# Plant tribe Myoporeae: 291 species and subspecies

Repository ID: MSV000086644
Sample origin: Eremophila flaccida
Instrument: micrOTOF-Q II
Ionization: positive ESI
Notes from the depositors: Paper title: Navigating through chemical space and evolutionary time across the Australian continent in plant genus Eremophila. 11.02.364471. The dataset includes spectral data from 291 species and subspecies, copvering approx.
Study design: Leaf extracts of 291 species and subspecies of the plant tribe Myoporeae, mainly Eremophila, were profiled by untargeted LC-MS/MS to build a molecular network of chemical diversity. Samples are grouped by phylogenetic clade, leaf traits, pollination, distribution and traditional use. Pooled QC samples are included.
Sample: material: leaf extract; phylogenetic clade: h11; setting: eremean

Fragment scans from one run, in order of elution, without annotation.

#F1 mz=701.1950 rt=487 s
163.039 [999]
325.091 [192]
179.068 [120]
181.049 [100]
164.043 [93]
197.081 [43]
326.097 [42]
307.082 [30]

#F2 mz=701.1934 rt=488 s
163.039 [999]
325.093 [173]
179.070 [136]
181.048 [103]
164.041 [92]
326.096 [34]
307.085 [32]

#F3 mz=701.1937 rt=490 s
163.039 [999]
325.091 [195]
179.069 [125]
164.042 [86]
181.049 [74]
307.081 [46]
326.091 [35]

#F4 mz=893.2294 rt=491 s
747.182 [999]
423.112 [786]
748.191 [351]
325.093 [259]
424.113 [207]
163.037 [140]
749.223 [123]
745.128 [59]
748.392 [56]
164.045 [53]

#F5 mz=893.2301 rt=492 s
423.106 [999]
747.192 [841]
748.189 [472]
325.090 [329]
424.106 [256]
163.041 [111]
585.160 [84]
749.212 [84]
748.339 [80]
326.093 [61]

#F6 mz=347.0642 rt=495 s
241.049 [999]
169.012 [789]
269.045 [366]
103.056 [300]
213.054 [273]
91.053 [164]
181.016 [135]
242.055 [106]
139.001 [104]
185.062 [104]

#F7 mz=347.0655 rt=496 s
169.014 [999]
241.051 [993]
269.044 [559]
213.055 [462]
103.053 [324]
139.000 [125]
242.051 [123]
166.995 [105]
223.036 [97]
171.041 [92]

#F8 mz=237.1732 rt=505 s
179.142 [999]
151.112 [573]
95.086 [449]
71.048 [408]
161.135 [314]
107.084 [311]
121.100 [265]
93.071 [264]
99.044 [254]
167.145 [247]

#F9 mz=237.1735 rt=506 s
179.144 [999]
151.111 [665]
95.086 [612]
81.069 [564]
71.050 [432]
107.085 [404]
119.085 [377]
121.101 [347]
93.070 [335]
109.103 [322]

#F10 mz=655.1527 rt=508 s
177.056 [999]
317.063 [289]
321.098 [119]
339.100 [116]
178.057 [102]
318.068 [68]
207.067 [53]
269.036 [47]
145.029 [44]
322.096 [37]

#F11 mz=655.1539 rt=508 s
177.054 [999]
317.065 [147]
339.108 [126]
178.056 [102]
195.066 [39]
321.102 [39]
425.271 [32]

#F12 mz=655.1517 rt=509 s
177.055 [999]
317.063 [152]
339.109 [135]
178.061 [100]
321.099 [74]
145.023 [55]
318.072 [48]
340.108 [35]

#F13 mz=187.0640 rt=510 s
103.054 [999]
85.026 [584]
96.055 [451]
127.045 [442]

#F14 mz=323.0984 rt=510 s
177.055 [999]
163.037 [197]
178.061 [141]
145.029 [140]
117.034 [54]
185.126 [52]
275.045 [47]

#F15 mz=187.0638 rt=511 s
103.055 [999]
105.036 [702]
77.037 [657]
85.031 [458]
95.093 [451]
129.033 [419]
141.105 [393]
105.071 [348]
91.066 [335]
128.056 [316]

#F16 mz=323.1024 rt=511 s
177.054 [999]
145.028 [350]
163.039 [103]
178.057 [99]

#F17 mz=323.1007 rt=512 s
177.054 [999]
145.028 [288]
178.059 [118]
117.034 [45]

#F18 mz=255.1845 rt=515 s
159.117 [999]
85.064 [591]
161.133 [290]
201.164 [286]
135.117 [216]
93.069 [194]
175.151 [183]
133.100 [181]
105.071 [175]
119.084 [146]

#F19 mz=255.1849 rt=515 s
159.118 [999]
85.064 [765]
161.132 [398]
119.086 [295]
201.165 [292]
105.069 [273]
95.086 [234]
121.100 [205]
135.119 [170]
149.131 [167]

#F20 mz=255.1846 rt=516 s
159.116 [999]
85.064 [656]
161.133 [416]
201.166 [239]
119.084 [230]
135.116 [208]
105.070 [202]
71.049 [163]
93.069 [161]
121.102 [157]

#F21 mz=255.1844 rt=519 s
159.116 [999]
161.132 [617]
85.065 [560]
95.086 [320]
119.084 [308]
105.070 [297]
107.086 [268]
133.101 [186]
135.116 [185]
175.151 [178]

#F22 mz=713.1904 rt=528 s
177.055 [999]
163.037 [840]
325.097 [155]
164.038 [138]
181.049 [138]
325.181 [83]
179.071 [74]
307.089 [66]
195.076 [64]
339.113 [63]

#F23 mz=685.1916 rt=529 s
163.039 [999]
325.088 [246]
179.069 [137]
164.044 [123]
181.060 [71]
147.046 [54]
307.074 [54]
149.107 [50]
309.096 [41]

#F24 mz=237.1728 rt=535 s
69.033 [999]
135.116 [638]
93.071 [623]
109.101 [438]
135.082 [274]
107.086 [259]
123.116 [254]
81.069 [253]
95.085 [222]
121.101 [208]

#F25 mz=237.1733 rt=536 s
69.033 [999]
93.069 [715]
135.118 [638]
109.101 [527]
107.085 [311]
135.081 [277]
81.068 [252]
95.087 [249]
111.080 [224]
123.118 [155]

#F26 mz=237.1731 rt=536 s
69.033 [999]
93.071 [771]
109.100 [585]
135.117 [502]
135.080 [341]
107.088 [318]
123.116 [287]
81.070 [273]
121.103 [217]
91.054 [192]

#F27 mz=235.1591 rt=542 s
161.096 [999]
133.103 [141]
162.097 [127]
175.111 [107]
135.079 [106]
146.070 [94]
147.073 [63]
119.087 [57]
79.054 [51]
81.068 [46]

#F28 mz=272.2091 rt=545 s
153.018 [999]
147.045 [402]
119.048 [111]
154.019 [58]
123.043 [49]
91.055 [33]
191.176 [33]

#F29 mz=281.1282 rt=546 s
83.048 [999]
105.068 [476]
161.059 [358]
133.065 [254]
163.073 [95]
179.072 [85]
161.095 [70]
171.117 [58]
84.051 [57]
106.076 [57]

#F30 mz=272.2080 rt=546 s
153.018 [999]
147.044 [471]
119.049 [221]
199.076 [149]
135.115 [97]
107.081 [96]
154.018 [82]
149.021 [71]
95.083 [64]
161.132 [64]
